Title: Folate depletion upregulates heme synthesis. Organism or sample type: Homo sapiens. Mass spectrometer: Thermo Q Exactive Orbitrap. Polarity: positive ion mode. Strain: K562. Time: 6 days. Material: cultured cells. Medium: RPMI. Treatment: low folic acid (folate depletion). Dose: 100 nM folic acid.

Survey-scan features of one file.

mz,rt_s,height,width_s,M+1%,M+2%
197.056,228,3.1e5,17,-,-
230.248,228,3.0e5,41,-,-
428.141,228,2.8e5,19,-,-
288.108,228,2.5e5,28,-,-
280.049,228,1.7e5,15,-,-
263.077,228,1.7e5,17,-,-
129.066,228,1.5e5,11,-,-
187.024,228,1.4e5,9,-,-
385.170,230,6.7e5,22,-,-
145.061,230,5.2e5,11,-,-
256.093,230,2.8e5,24,-,-
378.104,230,2.1e5,19,-,-
333.093,230,2.1e5,17,-,-
303.119,230,2.0e5,54,-,-
813.684,230,1.9e5,39,-,-
161.045,230,1.8e5,15,-,-
156.029,230,1.7e5,24,-,-
316.066,230,1.7e5,28,-,-
419.130,232,6.7e5,19,-,-
272.040,232,5.7e5,19,-,-
313.103,232,5.6e5,22,-,-
312.033,232,4.9e5,17,-,-
157.170,232,3.5e5,41,-,-
213.040,232,2.0e5,24,-,-
254.114,232,1.9e5,41,-,-
354.140,232,1.9e5,30,-,-
287.146,232,1.8e5,15,-,-
112.039,232,1.8e5,13,-,-
84.509,232,1.7e5,65,-,-
203.055,232,1.4e5,11,-,-
281.076,232,1.2e5,39,-,-
350.109,232,1.2e5,17,-,-
296.088,232,1.2e5,13,-,-
718.538,232,1.0e5,9,-,-
343.064,234,1.1e6,41,14,-
239.103,234,9.8e5,19,-,-
304.139,234,4.9e5,30,-,-
397.109,234,3.8e5,35,-,-
255.061,234,3.7e5,30,-,-
201.051,234,3.3e5,39,-,-
395.130,234,3.2e5,26,-,-
240.050,234,3.2e5,24,-,-
224.103,234,3.0e5,30,-,-
310.113,234,2.7e5,19,-,-
235.071,234,2.5e5,15,-,-
374.108,234,2.4e5,24,-,-
341.098,234,2.4e5,32,-,-
334.077,234,2.3e5,26,-,-
231.050,234,2.2e5,19,-,-
332.098,234,2.1e5,65,-,-
198.088,234,2.0e5,32,-,-
402.065,234,1.9e5,37,-,-
307.077,234,1.9e5,13,-,-
219.060,234,1.8e5,17,-,-
297.071,234,1.7e5,39,-,-
226.180,234,1.6e5,43,-,-
436.109,234,1.5e5,11,-,-
217.118,234,1.5e5,13,-,-
370.135,234,1.5e5,13,-,-
240.143,234,1.4e5,37,-,-
774.601,234,1.4e5,19,-,-
349.124,234,1.4e5,11,-,-
195.029,234,1.3e5,9,-,-
200.075,234,1.3e5,13,-,-
380.119,234,1.2e5,17,-,-
342.082,234,1.1e5,30,-,-
338.108,237,1.2e6,32,-,-
332.061,237,8.0e5,30,-,-
171.040,237,8.0e5,22,-,-
321.082,237,5.0e5,45,-,-
377.119,237,4.7e5,28,-,-
144.982,237,3.3e5,39,-,-
266.025,237,3.2e5,26,-,-
284.040,237,2.4e5,22,-,-
315.174,237,2.3e5,28,-,-
326.108,237,2.3e5,24,-,-
202.035,237,2.2e5,30,-,-
343.114,237,2.2e5,43,-,-
158.009,237,2.0e5,15,-,-
265.082,237,1.9e5,22,-,-
190.035,237,1.8e5,15,-,-
180.030,237,1.7e5,15,-,-
113.108,237,1.6e5,32,-,-
338.342,237,1.6e5,52,-,-
208.061,237,1.6e5,39,-,-
318.119,237,1.6e5,13,-,-
306.082,237,1.5e5,22,-,-
323.087,237,1.4e5,26,-,-
346.077,237,1.3e5,17,-,-
140.046,237,1.3e5,9,-,-
171.048,237,1.2e5,17,-,-
289.067,239,1.4e6,15,12,19
207.088,239,4.9e5,15,-,-
366.140,239,4.7e5,39,-,-
154.050,239,2.6e5,37,-,-
226.083,239,2.0e5,30,-,-
116.034,239,1.9e5,17,-,-
225.064,239,1.5e5,13,-,-
121.003,239,1.4e5,11,-,-
425.141,239,1.3e5,11,-,-
